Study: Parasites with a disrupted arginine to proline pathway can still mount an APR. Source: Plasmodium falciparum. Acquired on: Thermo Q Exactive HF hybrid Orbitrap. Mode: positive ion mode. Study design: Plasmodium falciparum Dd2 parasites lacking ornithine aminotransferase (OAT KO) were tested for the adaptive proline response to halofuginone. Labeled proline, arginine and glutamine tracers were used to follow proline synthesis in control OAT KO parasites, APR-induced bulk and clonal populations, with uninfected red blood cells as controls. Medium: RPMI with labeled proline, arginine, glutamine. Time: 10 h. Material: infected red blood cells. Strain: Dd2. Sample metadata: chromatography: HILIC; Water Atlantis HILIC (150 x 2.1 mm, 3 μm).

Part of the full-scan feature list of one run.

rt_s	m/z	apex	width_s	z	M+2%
317	216.085	1.5e6	2	-	-
317	269.976	4.2e5	8	-	-
319	100.076	3.5e6	1	-	-
319	216.085	1.3e6	1	-	-
319	158.027	2.3e6	1	-	-
320	216.085	1.5e6	1	-	-
320	223.081	4.7e5	11	1	-
321	227.175	1.5e6	2	1	-
322	196.170	3.8e6	9	-	-
322	100.076	3.7e6	4	-	-
323	158.027	2.7e6	5	1	-
323	216.085	1.6e6	3	-	-
324	196.170	3.9e6	2	-	-
324	118.065	1.1e6	31	-	-
324	527.402	8.0e5	4	2	-
324	265.003	5.6e5	17	-	-
325	196.170	4.1e6	5	-	-
325	172.133	9.0e5	12	1	-
325	199.189	8.2e5	14	-	-
325	74.096	5.8e5	14	-	-
325	263.073	5.6e5	11	-	-
325	216.085	1.5e6	2	-	-
325	171.149	4.2e5	26	-	-
326	100.076	3.9e6	8	-	-
326	250.987	2.4e6	11	1	-
326	228.107	4.1e5	7	-	-
326	296.045	5.1e5	8	-	-
326	194.154	4.4e5	72	-	-
327	250.987	2.4e6	5	-	-
327	100.076	3.8e6	2	-	-
328	195.088	6.9e5	27	-	-
329	158.027	2.8e6	6	1	5
329	284.098	2.0e6	3	-	-
329	216.085	1.6e6	3	1	-
329	152.057	1.5e6	3	-	-
329	141.000	9.7e5	20	-	-
330	284.098	2.2e6	1	1	-
330	152.057	1.7e6	1	-	-
330	172.133	8.5e5	3	-	-
330	158.027	2.4e6	1	1	-
330	216.085	1.5e6	1	-	-
331	196.170	4.1e6	6	-	-
331	186.222	8.8e5	4	-	-
332	549.416	9.1e5	3	2	-
332	100.076	3.6e6	4	-	-
332	158.027	2.3e6	1	1	-
333	124.087	3.9e6	2	-	-
333	776.557	3.8e6	3	1	-
333	152.057	3.4e6	1	-	-
333	774.541	1.3e6	3	1	-
333	279.093	1.0e6	7	-	-
333	780.589	3.4e6	3	1	13
333	778.573	3.2e6	3	1	-
333	172.133	7.2e5	8	-	-
334	124.087	3.6e6	1	-	-
334	158.027	2.1e6	4	-	-
334	750.541	4.2e6	4	1	-
335	748.526	2.1e6	3	1	-
335	174.039	9.6e5	2	-	-
335	141.000	7.9e5	3	-	-
336	174.039	1.6e6	1	-	-
336	790.536	1.1e6	4	1	-
336	344.227	1.0e6	6	1	-
336	792.552	2.0e6	4	1	-
336	794.568	1.9e6	3	1	23
336	325.087	5.5e5	4	1	-
337	174.038	1.9e6	3	1	-
337	764.520	4.2e6	3	1	-
337	153.060	9.8e5	3	-	-
337	141.000	8.2e5	3	-	-
337	728.558	6.3e5	3	1	-
338	730.574	7.1e5	3	1	12
338	754.536	5.2e5	3	1	-
338	124.087	3.1e6	3	-	-
338	762.504	4.7e5	3	1	-
339	196.169	3.5e6	3	-	-
339	100.075	3.4e6	2	-	-
339	136.062	1.5e6	2	-	-
339	726.543	5.9e5	3	1	-
339	771.571	4.2e5	3	-	-
339	216.085	1.3e6	2	-	-
339	136.062	1.2e6	2	-	-
340	199.189	6.4e5	1	-	-
340	702.542	1.1e6	3	1	10
340	571.428	6.7e5	4	2	-
340	158.027	2.0e6	1	-	-
340	82.727	4.3e5	3	-	-
341	136.062	2.5e6	2	1	-
341	82.726	4.3e5	3	-	-
341	730.537	8.7e5	3	1	-
342	732.553	1.3e6	3	1	10
342	79.836	7.7e5	2	-	-
342	577.518	5.3e5	4	1	-
342	196.170	3.2e6	2	-	-
343	79.836	8.0e5	3	-	-
343	79.837	5.5e5	2	-	-
343	124.087	2.7e6	2	-	-
343	136.062	1.3e6	2	-	-
343	216.085	1.1e6	4	-	-
343	172.133	5.0e5	4	-	-
344	704.521	1.7e6	3	1	9
344	702.505	4.9e5	3	-	-
344	141.000	7.2e5	1	-	-
344	196.170	3.4e6	2	-	-
344	158.027	1.6e6	1	-	-
344	174.038	5.0e5	7	-	-
345	374.341	2.5e6	4	1	3
345	688.490	1.2e6	3	1	-
345	360.362	5.4e5	3	1	-
345	124.087	2.8e6	2	-	-
345	195.088	4.4e5	4	-	-
345	693.525	4.3e5	3	1	-
345	158.027	2.0e6	2	-	-
345	216.085	1.2e6	2	-	-
346	320.294	1.5e6	4	-	-
346	692.522	1.0e6	3	-	-
346	686.474	6.2e5	3	1	-
346	124.087	3.1e6	1	-	-
346	339.288	8.8e5	3	1	-
346	364.320	5.2e5	4	1	-
346	276.268	5.2e5	4	1	-
346	196.169	3.9e6	6	-	-
346	302.283	5.2e5	3	1	-
347	100.075	3.4e6	1	-	-
347	158.027	2.1e6	1	-	-
347	124.087	3.1e6	3	-	-
347	662.474	6.7e5	3	-	-
348	100.075	3.5e6	3	-	-
348	788.541	2.5e6	4	1	-
348	376.356	1.7e6	12	-	-
348	790.558	1.4e6	4	1	9
348	786.526	9.1e5	3	1	-
348	593.441	7.1e5	3	2	-
348	118.065	8.3e5	2	-	-
349	186.221	3.4e6	3	1	-
349	279.093	1.0e6	58	-	-
349	615.178	4.3e5	4	-	-
349	377.360	4.3e5	12	1	-
349	141.000	8.4e5	7	-	-
349	74.096	4.6e5	3	-	-
349	762.526	8.1e5	4	-	-
349	272.294	7.2e5	4	-	-
350	299.161	5.0e5	3	1	-
350	118.065	8.9e5	2	-	-
350	732.552	1.8e6	4	1	-
350	195.088	5.1e5	7	-	-
350	286.310	4.1e5	7	-	-
350	358.367	3.9e6	4	1	2
351	256.299	4.5e5	4	-	-
351	124.087	3.1e6	2	-	-
351	730.537	5.1e5	3	1	-
351	158.027	2.1e6	4	1	-
351	118.065	9.4e5	8	-	-
352	196.169	4.0e6	2	-	-
352	100.076	3.5e6	2	-	-
352	124.087	2.9e6	1	-	-
352	141.000	7.9e5	2	-	-
352	340.393	1.5e6	6	1	4
352	163.133	4.1e5	14	-	-
353	242.284	1.1e6	4	1	-
353	388.253	9.1e5	5	-	-
354	244.263	3.3e6	4	1	1
354	198.128	1.7e6	3	1	-
354	330.336	6.9e5	6	1	-
354	230.193	6.6e5	3	1	-
354	74.096	5.0e5	4	-	-
354	200.237	4.4e5	5	1	-
354	172.133	7.3e5	17	-	-
354	158.027	2.4e6	2	-	-
354	141.000	8.3e5	2	-	-
355	258.279	1.4e6	6	1	-
355	330.299	7.8e5	7	1	-
355	348.289	7.6e5	7	1	-
355	112.050	5.7e5	4	-	-
355	304.284	5.5e5	15	1	-
355	228.268	7.5e5	5	1	-
355	615.454	6.4e5	4	2	-
355	163.133	4.2e5	8	-	-
356	141.000	7.9e5	1	-	-
356	312.362	1.2e6	6	1	-
357	124.087	2.8e6	2	-	-
357	302.305	1.9e6	7	-	-
357	300.325	1.1e6	6	-	-
357	141.000	7.7e5	2	-	-
357	130.159	1.3e6	1	-	-
357	187.225	4.4e5	1	-	-
357	100.075	4.0e6	7	-	-
357	202.216	7.3e5	8	1	-
358	214.253	8.8e5	5	-	-
358	634.407	4.3e5	3	-	-
358	74.096	5.0e5	11	1	-
358	194.154	4.5e5	27	-	-
359	334.273	2.3e6	7	1	3
359	118.065	8.5e5	1	-	-
359	195.088	5.7e5	21	-	-
359	430.388	4.8e5	5	-	-
359	231.170	4.8e5	6	1	-
359	284.331	1.3e6	5	1	-
360	230.247	1.9e6	6	1	-
360	118.065	8.7e5	1	-	-
360	141.000	8.1e5	2	-	-
360	124.087	2.8e6	2	-	-
361	158.027	2.4e6	4	-	-
361	272.294	1.6e6	6	1	-
361	608.392	6.8e5	4	1	8
362	217.154	1.2e6	5	1	-
362	320.258	3.9e6	6	1	2
362	360.289	1.7e6	11	-	-
362	112.050	8.6e5	1	-	-
362	402.357	8.0e5	5	1	4
362	172.133	6.3e5	7	-	-
362	637.467	6.0e5	3	2	-
362	171.149	4.4e5	35	-	-
363	141.000	8.7e5	3	-	-
363	163.133	4.3e5	8	-	-
363	196.169	4.0e6	1	-	-
363	124.087	2.9e6	2	-	-
363	112.050	2.6e6	1	-	-
363	244.092	2.0e6	1	-	-
364	100.075	3.9e6	3	-	-
364	118.065	1.0e6	5	-	-
364	768.550	7.3e5	3	1	-
364	266.074	3.3e6	2	-	-
364	158.027	2.3e6	5	1	-
365	558.318	1.3e6	3	1	5
365	746.568	8.7e5	4	1	9
365	100.076	3.4e6	2	1	-
365	131.162	2.1e6	3	-	-
365	390.336	4.7e5	11	-	-
366	216.085	1.3e6	2	-	-
366	509.160	7.8e5	3	1	-
366	196.169	4.1e6	2	-	-
366	487.178	3.8e6	4	1	-
366	266.074	3.4e6	2	1	-
366	556.302	6.4e5	3	1	-
366	554.287	4.9e5	3	1	-
367	124.087	2.5e6	3	-	-
367	74.096	4.9e5	3	-	-
367	530.287	2.8e6	3	1	5
367	203.139	1.3e6	3	-	-
367	432.279	8.0e5	4	-	-
368	158.027	2.2e6	1	-	-
369	124.087	2.3e6	2	-	-
369	203.139	1.5e6	1	-	-
369	508.303	8.0e5	3	1	4
369	172.133	6.1e5	2	-	-
369	659.480	4.2e5	3	2	-
369	216.085	1.4e6	7	-	-
369	118.065	8.0e5	10	-	-
370	203.139	1.5e6	1	1	-
370	124.087	2.4e6	2	-	-
370	194.154	4.4e5	22	-	-
370	226.159	5.1e5	6	1	-
370	163.133	4.2e5	3	-	-
371	74.096	4.8e5	2	-	-
371	187.225	2.6e6	2	-	-
371	362.304	2.3e6	12	-	-
372	250.079	1.2e6	3	-	-
372	365.104	6.4e5	7	1	-
372	363.308	6.2e5	11	-	-
372	100.075	3.8e6	1	-	-
372	332.258	1.7e6	8	-	-
372	228.098	1.1e6	4	1	-
372	131.162	6.3e5	5	-	-
372	172.133	5.2e5	2	-	-
372	144.982	4.3e5	2	-	-
373	74.096	5.1e5	1	-	-
373	158.027	2.2e6	3	-	-
373	141.000	7.8e5	6	-	-
373	455.188	1.8e6	3	1	-
374	124.087	2.2e6	2	-	-
374	146.980	1.2e6	2	-	-
374	172.133	4.9e5	2	-	-
375	196.170	4.1e6	2	-	-
375	74.096	5.3e5	2	-	-
375	146.980	1.6e6	1	1	-
375	171.149	4.2e5	3	-	-
376	199.189	7.5e5	1	-	-
376	144.982	3.7e6	4	1	-
376	124.087	2.1e6	1	-	-
376	369.383	1.7e6	3	1	3
376	216.085	1.1e6	4	-	-
376	172.133	4.5e5	2	-	-
376	163.133	4.3e5	4	-	-
376	299.305	4.3e5	4	1	-
377	196.169	3.9e6	1	-	-
377	158.027	1.8e6	1	-	-
377	170.081	1.1e6	8	1	-
378	100.075	3.6e6	2	-	-
378	124.087	2.1e6	1	-	-
378	112.051	9.5e5	1	-	-
378	171.149	4.5e5	2	-	-
378	74.096	5.6e5	3	-	-
378	100.076	3.8e6	2	-	-
378	158.027	2.2e6	6	1	-
378	141.000	7.7e5	2	-	-
378	118.065	7.7e5	8	-	-
378	144.982	2.7e6	1	-	-
378	124.087	2.0e6	1	-	-
378	127.073	9.3e5	3	-	-
378	199.189	6.7e5	2	-	-
379	196.170	3.8e6	3	-	-
379	235.180	3.8e6	6	-	-
379	100.075	3.6e6	2	-	-
380	187.225	1.8e6	2	-	-
380	144.982	2.3e6	3	-	-
380	74.096	5.2e5	3	-	-
380	236.183	5.7e5	6	-	-
380	348.252	5.6e5	10	1	-
382	502.292	4.1e5	3	1	-
382	196.170	4.2e6	2	-	-
382	100.076	3.8e6	2	1	-
382	124.087	2.2e6	3	-	-
382	130.159	1.8e6	1	-	-
382	476.306	4.9e5	5	1	-
383	216.085	1.1e6	2	-	-
383	171.149	4.3e5	4	-	-
383	236.114	6.3e5	17	-	-
383	165.113	5.6e5	7	-	-
383	172.133	4.8e5	7	-	-
383	100.076	3.8e6	1	1	-
383	334.273	2.4e6	10	-	-
383	141.000	6.5e5	3	-	-
383	365.323	4.5e5	7	1	-
383	364.284	4.0e5	6	1	-
384	100.075	3.7e6	3	-	-
384	364.320	1.7e6	7	-	-
384	251.175	9.2e5	5	1	-
384	335.277	5.5e5	10	-	-
384	195.088	5.2e5	8	-	-
385	146.980	7.8e5	7	-	-
385	158.027	2.0e6	4	-	-
385	216.085	1.4e6	3	-	-
385	74.096	5.6e5	3	-	-
386	165.113	9.1e5	3	-	-
387	74.096	5.6e5	2	-	-
387	163.133	4.3e5	8	-	-
387	199.189	7.7e5	7	1	-
387	158.027	1.8e6	2	-	-
387	203.053	1.4e6	5	1	-
387	141.000	6.4e5	3	-	-
388	74.096	6.0e5	1	-	-
388	334.237	6.8e5	5	1	-
388	143.118	5.0e5	3	-	-
388	165.113	1.1e6	2	-	-
388	144.982	1.6e6	4	-	-
388	194.115	6.7e5	28	-	-
388	172.133	4.6e5	5	-	-
388	102.055	4.1e5	3	-	-
389	293.084	8.7e5	8	1	-
389	102.128	4.8e5	7	-	-
390	124.087	2.5e6	4	-	-
390	171.149	4.2e5	1	-	-
390	158.027	1.9e6	2	-	-
390	216.085	1.3e6	4	-	-
391	141.000	6.7e5	3	-	-
391	350.268	7.3e5	10	1	-
391	146.980	6.7e5	8	-	-
391	74.096	6.0e5	4	-	-
391	171.149	4.5e5	2	-	-
391	248.200	4.2e5	6	-	-
391	156.138	4.8e5	7	-	-
392	124.087	2.9e6	1	-	-
392	194.154	4.7e5	22	-	-
392	270.105	4.3e5	4	1	-
392	196.170	4.2e6	10	1	-
392	165.113	1.4e6	4	1	-
392	385.378	8.5e5	3	1	3
392	320.221	6.9e5	6	1	-
392	156.138	5.8e5	1	1	-
392	171.149	5.3e5	2	-	-
392	163.133	4.3e5	13	-	-
393	130.159	1.1e6	1	-	-
393	158.027	1.8e6	2	-	-
393	216.085	1.2e6	11	-	-
393	100.076	3.8e6	4	-	-
393	141.000	6.6e5	2	-	-
393	195.036	3.6e6	9	1	-
393	156.138	5.3e5	5	-	-
394	165.113	1.3e6	4	-	-
394	336.253	7.0e5	6	1	3
395	124.087	3.8e6	4	-	-
395	199.188	7.4e5	3	-	-
395	116.107	4.7e5	8	-	-
395	171.149	5.5e5	2	1	-
396	118.065	7.8e5	12	-	-
396	141.000	7.4e5	3	-	-
396	143.118	7.8e5	13	1	-
396	100.112	6.7e5	1	-	-
396	171.149	5.2e5	1	-	-
396	102.128	4.9e5	4	-	-
397	144.982	1.1e6	1	-	-
397	130.159	1.0e6	2	-	-
397	100.112	6.8e5	1	1	-
397	336.289	1.1e6	10	1	3
397	101.071	9.1e5	2	1	-
397	74.096	9.1e5	9	-	-
397	172.133	5.0e5	9	-	-
397	116.107	4.7e5	2	1	-
397	158.027	1.7e6	4	-	-
